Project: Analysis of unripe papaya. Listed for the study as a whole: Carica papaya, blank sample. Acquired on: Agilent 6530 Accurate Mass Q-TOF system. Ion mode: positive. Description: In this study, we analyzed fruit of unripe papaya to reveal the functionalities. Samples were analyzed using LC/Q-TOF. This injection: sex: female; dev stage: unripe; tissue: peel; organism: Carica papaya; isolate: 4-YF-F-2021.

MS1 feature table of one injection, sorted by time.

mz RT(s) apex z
254.694 1136 1.2e3 -
477.060 1136 1.4e3 -
107.049 1136 1.4e3 -
413.155 1136 1.7e3 -
109.028 1136 1.4e3 -
231.049 1137 2.3e3 -
475.352 1137 2.2e3 -
421.073 1137 1.7e3 -
249.062 1138 1.2e3 -
127.038 1138 1.7e3 -
251.187 1138 1.3e3 -
254.191 1139 2.2e3 -
295.211 1139 1.9e3 -
175.976 1140 1.6e3 -
109.101 1140 1.2e3 -
239.185 1141 2.0e3 -
99.926 1142 1.3e3 -
128.951 1142 1.8e3 -
254.195 1142 1.5e3 -
157.965 1142 1.2e3 -
237.172 1143 1.3e3 -
133.014 1144 1.4e3 -
298.089 1144 1.8e3 -
182.979 1145 1.4e3 -
151.042 1145 1.4e3 -
122.053 1146 2.8e3 -
59.051 1146 1.3e3 -
88.932 1146 1.3e3 -
246.178 1148 2.6e3 2
207.086 1149 1.4e3 -
87.925 1151 1.5e3 -
238.684 1152 1.6e3 -
131.930 1153 1.2e3 -
124.963 1153 1.4e3 -
239.187 1154 1.4e3 -
182.980 1154 1.9e3 -
403.259 1158 2.6e3 1
182.976 1158 1.2e3 -
113.965 1158 1.3e3 -
113.963 1163 1.8e3 -
122.053 1164 2.6e3 -
103.956 1165 1.2e3 -
131.929 1166 1.3e3 -
150.046 1170 2.6e3 -
207.086 1171 1.5e3 -
151.042 1171 1.5e3 -
133.013 1171 1.4e3 -
182.977 1171 1.3e3 -
88.932 1175 1.2e3 -
238.682 1176 1.5e3 -
131.930 1176 1.5e3 -
151.043 1177 1.3e3 -
158.001 1178 2.5e3 -
77.502 1178 1.2e3 -
175.976 1180 1.5e3 -
185.114 1183 1.6e3 -
113.963 1183 1.3e3 -
924.014 1185 3.0e3 -
113.965 1188 1.3e3 -
103.957 1191 1.2e3 -
108.074 1194 1.3e3 -
182.980 1196 1.8e3 -
103.955 1196 1.3e3 -
157.966 1197 1.3e3 -
182.980 1198 1.7e3 -
182.977 1202 1.3e3 -
523.336 1202 1.3e3 -
96.962 1203 1.4e3 -
109.944 1204 1.5e3 -
87.926 1205 1.7e3 -
182.980 1206 1.5e3 -
355.150 1207 2.1e3 -
182.976 1208 1.3e3 -
121.139 1210 2.0e3 -
694.140 1210 1.2e3 -
218.211 1210 2.7e3 -
252.178 1210 2.2e3 -
503.345 1211 1.4e3 -
113.963 1212 1.5e3 -
175.975 1212 1.2e3 -
77.502 1212 1.3e3 -
924.014 1216 2.8e3 -
309.226 1217 2.2e3 -
182.980 1218 1.6e3 -
694.141 1219 1.2e3 -
111.984 1219 1.3e3 -
182.981 1220 1.5e3 -
207.156 1220 1.8e3 -
140.953 1220 2.6e3 -
223.063 1225 1.2e3 -
96.962 1225 1.3e3 -
140.952 1225 2.2e3 -
182.982 1226 1.9e3 -
113.962 1229 1.2e3 -
140.953 1229 2.6e3 -
182.981 1230 1.4e3 -
131.930 1230 1.4e3 -
103.956 1231 1.5e3 -
182.983 1232 1.5e3 -
113.963 1233 1.5e3 -
158.002 1235 2.0e3 -
175.976 1236 1.2e3 -
101.064 1236 1.4e3 -
129.054 1236 2.0e3 -
101.064 1239 1.7e3 -
131.929 1240 1.3e3 -
182.977 1240 1.4e3 -
238.179 1241 2.7e3 -
175.976 1242 1.4e3 -
924.015 1246 2.9e3 -
238.181 1246 2.0e3 -
184.113 1246 1.3e3 -
251.182 1248 1.6e3 -
251.186 1248 1.4e3 -
113.963 1250 1.5e3 -
87.927 1253 1.3e3 -
184.115 1256 1.4e3 -
182.980 1257 1.8e3 -
175.975 1258 1.2e3 -
223.063 1259 1.5e3 -
158.001 1260 2.0e3 -
107.070 1262 1.2e3 -
109.944 1262 1.2e3 -
140.954 1263 2.4e3 -
184.113 1264 1.4e3 -
96.961 1266 1.4e3 -
495.377 1268 2.3e3 -
182.981 1268 1.6e3 -
182.976 1269 1.3e3 -
128.949 1270 1.6e3 -
184.115 1270 1.8e3 -
694.140 1270 1.2e3 -
342.263 1272 2.7e3 1
131.930 1274 1.6e3 -
171.148 1274 1.7e3 -
103.956 1276 1.2e3 -
128.953 1276 1.4e3 -
109.945 1276 1.2e3 -
128.950 1277 1.3e3 -
87.925 1278 1.4e3 -
140.956 1281 1.9e3 -
77.502 1283 1.3e3 -
182.978 1284 1.5e3 -
223.064 1285 1.3e3 -
140.954 1286 2.1e3 -
182.979 1291 1.5e3 -
182.975 1292 1.2e3 -
96.961 1292 1.3e3 -
131.929 1293 1.5e3 -
182.981 1293 1.4e3 -
694.141 1293 1.2e3 -
182.978 1296 1.5e3 -
140.953 1296 2.1e3 -
223.064 1297 1.7e3 -
131.931 1298 1.6e3 -
924.014 1300 2.7e3 -
109.944 1302 1.4e3 -
140.954 1303 2.4e3 -
223.063 1303 1.2e3 -
238.180 1304 1.8e3 -
59.053 1304 1.2e3 -
124.963 1306 1.2e3 -
694.142 1307 1.2e3 -
182.977 1307 1.6e3 -
175.976 1308 1.2e3 -
158.000 1309 1.5e3 -
238.182 1314 1.6e3 -
158.001 1315 1.6e3 -
182.980 1315 1.6e3 -
238.182 1319 1.5e3 -
182.981 1320 1.6e3 -
217.107 1321 1.3e3 -
238.178 1321 1.2e3 -
157.999 1323 1.4e3 -
182.984 1325 1.4e3 -
238.182 1325 1.4e3 -
128.952 1327 1.5e3 -
111.984 1327 1.3e3 -
158.001 1329 1.7e3 -
265.201 1331 2.3e3 -
282.227 1331 1.3e3 -
131.929 1332 1.8e3 -
113.963 1332 1.7e3 -
182.975 1333 1.7e3 -
265.200 1333 1.4e3 -
223.064 1333 1.7e3 -
109.944 1334 1.4e3 -
126.965 1334 1.2e3 -
238.179 1334 1.5e3 -
105.033 1334 1.2e3 -
182.980 1335 1.7e3 -
175.096 1341 2.7e3 -
113.964 1342 1.2e3 -
101.070 1342 1.2e3 -
111.044 1343 2.8e3 -
182.979 1343 1.6e3 -
115.076 1343 1.4e3 -
924.015 1343 2.6e3 -
128.952 1344 1.5e3 -
694.141 1345 1.5e3 -
